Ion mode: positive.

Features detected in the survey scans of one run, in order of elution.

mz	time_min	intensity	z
353.292	15.84	4.1e1	-
588.406	15.84	3.7e1	-
327.265	15.84	3.4e1	-
687.569	15.84	3.2e1	-
553.545	15.85	9.2e1	-
493.449	15.85	8.9e1	-
544.478	15.85	8.7e1	-
650.647	15.85	8.2e1	-
513.428	15.85	6.9e1	-
427.361	15.85	6.6e1	-
462.399	15.85	6.3e1	-
457.353	15.85	5.1e1	-
354.291	15.85	4.9e1	-
217.105	15.85	4.9e1	-
616.473	15.86	8.2e1	-
503.423	15.86	7.9e1	-
517.433	15.86	7.9e1	-
421.353	15.86	7.5e1	-
660.637	15.86	6.7e1	-
623.628	15.86	5.6e1	-
555.576	15.86	4.5e1	-
397.218	15.86	9.9e1	-
692.657	15.86	8.7e1	-
601.525	15.86	8.6e1	-
582.598	15.86	7.6e1	-
488.404	15.86	5.9e1	-
663.482	15.86	5.2e1	-
448.391	15.86	5.2e1	-
457.344	15.86	4.9e1	-
598.628	15.86	3.7e1	-
195.122	15.86	3.3e1	-
556.463	15.87	1.2e2	-
702.543	15.87	1.0e2	1
475.395	15.87	7.8e1	-
746.572	15.87	7.7e1	1
284.912	15.87	7.4e1	-
391.288	15.87	7.3e1	-
453.408	15.87	7.2e1	-
408.365	15.87	6.5e1	-
434.366	15.87	4.8e1	-
367.315	15.87	4.6e1	-
500.401	15.87	4.4e1	-
549.515	15.88	1.2e2	-
577.544	15.88	1.1e2	-
465.410	15.88	9.6e1	-
632.606	15.88	9.5e1	-
544.482	15.88	8.9e1	-
612.531	15.88	8.8e1	-
539.538	15.88	8.6e1	-
557.460	15.88	8.5e1	-
545.480	15.88	8.1e1	-
447.365	15.88	8.1e1	-
473.369	15.88	7.8e1	-
450.396	15.88	7.5e1	-
410.926	15.88	7.1e1	-
433.352	15.88	7.1e1	-
619.587	15.88	6.0e1	-
351.275	15.88	4.0e1	-
774.597	15.88	3.2e1	-
512.516	15.89	1.2e2	-
518.469	15.89	1.1e2	-
642.560	15.89	1.0e2	-
495.462	15.89	8.7e1	-
525.506	15.89	8.1e1	-
499.395	15.89	6.3e1	-
541.556	15.89	5.7e1	-
575.413	15.89	5.2e1	-
682.603	15.89	4.7e1	-
442.440	15.89	4.1e1	-
514.534	15.89	3.7e1	-
424.372	15.90	1.2e2	-
513.419	15.90	9.0e1	-
182.967	15.90	9.0e1	-
584.491	15.90	8.5e1	-
497.482	15.90	8.5e1	-
313.237	15.90	5.6e1	-
597.508	15.90	5.5e1	-
245.884	15.90	4.2e1	-
145.954	15.90	3.0e1	-
535.502	15.91	1.1e2	-
492.449	15.91	1.1e2	-
638.653	15.91	5.4e1	-
707.499	15.91	4.8e1	-
471.366	15.91	4.5e1	-
472.378	15.91	4.4e1	-
412.387	15.91	4.1e1	-
336.293	15.91	3.9e1	-
322.300	15.91	3.8e1	-
569.589	15.91	3.5e1	-
398.367	15.91	3.2e1	-
602.564	15.91	1.2e2	-
565.549	15.91	1.1e2	-
527.431	15.91	9.4e1	-
437.378	15.91	7.4e1	-
363.268	15.91	7.2e1	-
489.334	15.91	6.8e1	-
408.359	15.91	6.4e1	-
460.378	15.91	5.4e1	-
383.329	15.91	4.3e1	-
678.694	15.91	4.2e1	-
417.320	15.91	3.3e1	-
579.556	15.92	1.1e2	-
511.507	15.92	8.2e1	-
662.649	15.92	8.1e1	-
489.415	15.92	7.0e1	-
407.337	15.92	5.6e1	-
365.291	15.92	5.0e1	-
349.288	15.92	4.9e1	-
652.549	15.92	4.2e1	-
668.622	15.92	4.1e1	-
667.571	15.92	3.6e1	-
553.551	15.93	9.8e1	-
561.513	15.93	8.7e1	-
601.541	15.93	8.5e1	-
605.581	15.93	8.1e1	-
451.384	15.93	7.9e1	-
559.501	15.93	7.5e1	-
341.281	15.93	3.5e1	-
500.523	15.93	3.2e1	-
381.332	15.93	2.9e1	-
466.425	15.94	1.0e2	-
492.454	15.94	9.7e1	-
335.279	15.94	9.3e1	-
575.530	15.94	9.0e1	-
502.421	15.94	5.6e1	-
631.588	15.94	5.3e1	-
686.550	15.94	5.1e1	-
669.571	15.94	3.7e1	-
630.595	15.95	9.2e1	-
636.632	15.95	8.8e1	-
519.465	15.95	8.7e1	-
436.380	15.95	8.6e1	-
619.596	15.95	6.8e1	-
621.620	15.95	4.9e1	-
528.558	15.95	4.7e1	-
426.402	15.95	4.3e1	-
664.486	15.95	3.2e1	-
401.292	15.96	1.1e2	-
579.562	15.96	9.9e1	-
459.351	15.96	9.6e1	-
516.435	15.96	8.6e1	-
502.430	15.96	6.7e1	-
702.680	15.96	4.4e1	-
684.217	15.96	3.7e1	-
420.358	15.96	3.7e1	-
696.648	15.96	3.5e1	-
112.090	15.96	3.4e1	-
616.572	15.96	9.5e1	-
612.545	15.96	9.0e1	-
582.595	15.96	8.7e1	-
449.383	15.96	7.6e1	-
515.428	15.96	7.2e1	-
500.417	15.96	5.8e1	-
377.301	15.96	5.5e1	-
499.510	15.96	4.3e1	-
455.387	15.97	1.0e2	-
541.445	15.97	7.4e1	-
467.429	15.97	6.5e1	-
619.447	15.97	6.3e1	-
712.603	15.97	6.0e1	-
676.673	15.97	6.0e1	-
663.480	15.97	5.6e1	-
469.367	15.97	5.3e1	-
625.650	15.97	4.1e1	-
406.343	15.97	3.4e1	-
556.452	15.98	1.1e2	-
523.491	15.98	1.1e2	-
644.612	15.98	6.7e1	-
429.315	15.98	6.0e1	-
790.609	15.98	5.1e1	-
660.486	15.98	3.7e1	-
493.450	15.99	8.7e1	-
601.526	15.99	8.6e1	-
421.353	15.99	7.4e1	-
700.555	15.99	5.5e1	-
575.421	15.99	4.9e1	-
541.561	15.99	4.4e1	-
744.584	15.99	4.2e1	-
608.601	16.00	1.2e2	-
438.390	16.00	1.1e2	-
593.574	16.00	9.5e1	-
459.346	16.00	8.7e1	-
450.400	16.00	8.6e1	-
613.529	16.00	6.9e1	-
674.659	16.00	6.3e1	-
685.575	16.00	4.9e1	-
336.301	16.00	4.9e1	-
470.476	16.00	4.7e1	-
518.465	16.01	1.1e2	-
634.625	16.01	9.7e1	-
589.540	16.01	9.3e1	-
616.584	16.01	9.1e1	-
399.305	16.01	8.4e1	-
512.523	16.01	8.3e1	-
464.413	16.01	7.4e1	-
484.488	16.01	7.3e1	-
555.458	16.01	6.6e1	-
616.462	16.01	6.4e1	-
397.339	16.01	6.3e1	-
461.383	16.01	6.3e1	-
486.388	16.01	5.3e1	-
677.661	16.01	4.4e1	-
702.541	16.02	1.0e2	-
539.531	16.02	9.3e1	-
596.617	16.02	7.8e1	-
186.983	16.02	6.6e1	-
273.168	16.02	5.8e1	-
409.359	16.02	5.6e1	-
661.632	16.02	5.1e1	-
663.464	16.02	5.0e1	-
716.561	16.02	4.4e1	-
392.309	16.02	3.8e1	-
791.616	16.02	3.3e1	-
381.325	16.02	3.1e1	-
568.577	16.02	1.2e2	1
523.499	16.02	1.2e2	-
478.437	16.02	1.0e2	-
447.366	16.02	8.4e1	-
411.361	16.02	7.4e1	-
422.366	16.02	6.3e1	-
690.682	16.02	4.8e1	-
112.518	16.02	3.5e1	-
618.591	16.03	1.1e2	-
561.511	16.03	9.0e1	-
394.349	16.03	6.5e1	-
555.565	16.03	5.7e1	-
513.519	16.03	5.4e1	-
367.307	16.03	5.2e1	-
483.389	16.03	4.7e1	-
431.340	16.03	4.1e1	-
605.437	16.03	3.7e1	-
702.694	16.03	3.6e1	-
466.427	16.04	1.0e2	-
521.486	16.04	9.8e1	-
447.364	16.04	8.9e1	-
638.656	16.04	7.2e1	-
675.644	16.04	4.3e1	-
591.560	16.05	1.0e2	-
558.496	16.05	8.1e1	-
659.530	16.05	7.9e1	-
515.427	16.05	7.5e1	-
668.606	16.05	5.6e1	-
655.565	16.05	5.6e1	-
457.351	16.05	5.1e1	-
686.667	16.05	5.1e1	-
584.614	16.05	3.8e1	-
549.509	16.06	1.2e2	-
366.320	16.06	1.0e2	-
379.307	16.06	1.0e2	-
543.449	16.06	8.4e1	-
640.578	16.06	6.3e1	-
621.609	16.06	5.9e1	-
472.383	16.06	5.2e1	-
497.388	16.06	5.0e1	-
568.468	16.06	4.9e1	-
671.587	16.06	4.9e1	-
341.280	16.06	3.8e1	-
547.373	16.06	3.1e1	-
553.551	16.07	1.0e2	-
527.439	16.07	9.1e1	-
593.581	16.07	8.9e1	-
567.562	16.07	8.7e1	-
559.496	16.07	8.6e1	-
422.372	16.07	7.5e1	-
672.538	16.07	6.5e1	-
353.291	16.07	5.5e1	-
368.309	16.07	5.0e1	-
293.286	16.07	3.6e1	-
681.458	16.07	1.0e2	-
448.372	16.07	7.2e1	-
660.633	16.07	6.2e1	-
595.596	16.07	5.9e1	-
665.664	16.07	5.1e1	-
500.399	16.07	4.3e1	-
688.682	16.07	4.2e1	-
384.354	16.07	4.1e1	-
682.446	16.07	3.9e1	-
389.288	16.07	3.5e1	-
464.419	16.08	6.9e1	-
644.603	16.08	6.8e1	-
354.292	16.08	6.7e1	-
402.298	16.08	6.6e1	-
474.390	16.08	5.1e1	-
623.520	16.08	4.4e1	-
428.412	16.08	3.7e1	-
506.468	16.09	1.0e2	-
487.377	16.09	1.0e2	-
615.519	16.09	9.7e1	-
660.499	16.09	6.6e1	-
141.959	16.09	5.7e1	-
630.489	16.09	5.1e1	-
367.312	16.09	4.9e1	-
291.252	16.09	4.6e1	-
312.321	16.09	4.4e1	-
393.320	16.09	4.2e1	-
500.518	16.09	3.6e1	-
282.276	16.09	3.1e1	-
716.706	16.09	3.0e1	-
546.498	16.10	1.2e2	-
426.395	16.10	1.0e2	-
648.634	16.10	9.8e1	-
422.378	16.10	8.6e1	-
603.564	16.10	8.4e1	-
544.485	16.10	8.2e1	-
313.241	16.10	7.5e1	-
607.595	16.10	6.8e1	-
619.591	16.10	6.6e1	-
429.324	16.10	5.6e1	-
338.342	16.10	5.5e1	-
527.537	16.10	4.5e1	-
795.548	16.10	3.9e1	-
322.293	16.10	3.8e1	-
420.350	16.10	3.7e1	-
791.599	16.10	3.3e1	-
612.532	16.11	1.1e2	-
366.316	16.11	1.0e2	-
139.990	16.11	9.2e1	-
495.456	16.11	8.7e1	-
380.322	16.11	8.7e1	-
467.424	16.11	8.6e1	-
451.394	16.11	8.2e1	-
659.519	16.11	8.0e1	-
425.371	16.11	7.9e1	-
497.487	16.11	6.9e1	-
617.479	16.11	6.1e1	-
419.335	16.11	5.8e1	-
353.293	16.11	5.6e1	-
556.589	16.11	3.9e1	-
453.785	16.11	2.9e1	-
423.355	16.12	1.1e2	-
532.478	16.12	1.1e2	-
598.516	16.12	9.5e1	-
505.443	16.12	8.7e1	-
646.624	16.12	8.7e1	-
517.443	16.12	8.7e1	-
585.496	16.12	8.3e1	-
408.364	16.12	7.3e1	-
415.302	16.12	6.6e1	-
462.398	16.12	6.1e1	-
541.554	16.12	5.5e1	-
355.296	16.12	5.0e1	-
618.472	16.12	4.1e1	-
661.635	16.12	3.9e1	-
369.311	16.12	3.8e1	-
113.017	16.12	3.3e1	-
537.511	16.13	1.2e2	-
622.624	16.13	1.1e2	-
509.482	16.13	9.9e1	-
559.487	16.13	8.4e1	-
575.530	16.13	8.3e1	-
502.421	16.13	6.5e1	-
654.600	16.13	5.5e1	-
595.606	16.13	5.4e1	-
589.432	16.13	4.5e1	-
383.318	16.13	4.5e1	-
666.695	16.13	3.8e1	-
499.504	16.13	3.8e1	-
545.474	16.13	7.7e1	-
399.291	16.13	6.3e1	-
398.368	16.13	3.9e1	-
638.617	16.14	1.1e2	-
509.476	16.14	9.9e1	-
495.466	16.14	9.0e1	-
605.574	16.14	8.6e1	-
411.364	16.14	7.4e1	-
613.523	16.14	6.8e1	-
678.685	16.14	5.5e1	-
460.378	16.14	5.5e1	-
365.290	16.14	5.4e1	-
570.598	16.14	4.0e1	-
647.644	16.14	3.0e1	-
452.407	16.15	1.0e2	-
465.412	16.15	9.2e1	-
624.637	16.15	8.8e1	-
648.640	16.15	8.4e1	-
629.544	16.15	8.1e1	-
662.651	16.15	8.0e1	-
476.417	16.15	6.3e1	-
712.632	16.15	5.0e1	-
500.415	16.15	4.6e1	-
704.694	16.15	4.1e1	-
359.243	16.15	3.9e1	-
375.262	16.15	3.9e1	-
527.547	16.15	3.4e1	-
327.260	16.15	3.3e1	-
528.551	16.15	3.3e1	-
395.348	16.15	3.2e1	-
571.474	16.16	1.2e2	-
549.505	16.16	1.1e2	-
449.381	16.16	8.9e1	-
586.536	16.16	8.9e1	-
435.365	16.16	8.8e1	-
515.419	16.16	8.4e1	-
439.385	16.16	8.2e1	-
143.962	16.16	6.4e1	-
397.341	16.16	6.0e1	-
569.485	16.16	5.0e1	-
661.650	16.16	3.1e1	-
577.539	16.17	1.0e2	-
584.483	16.17	9.3e1	-
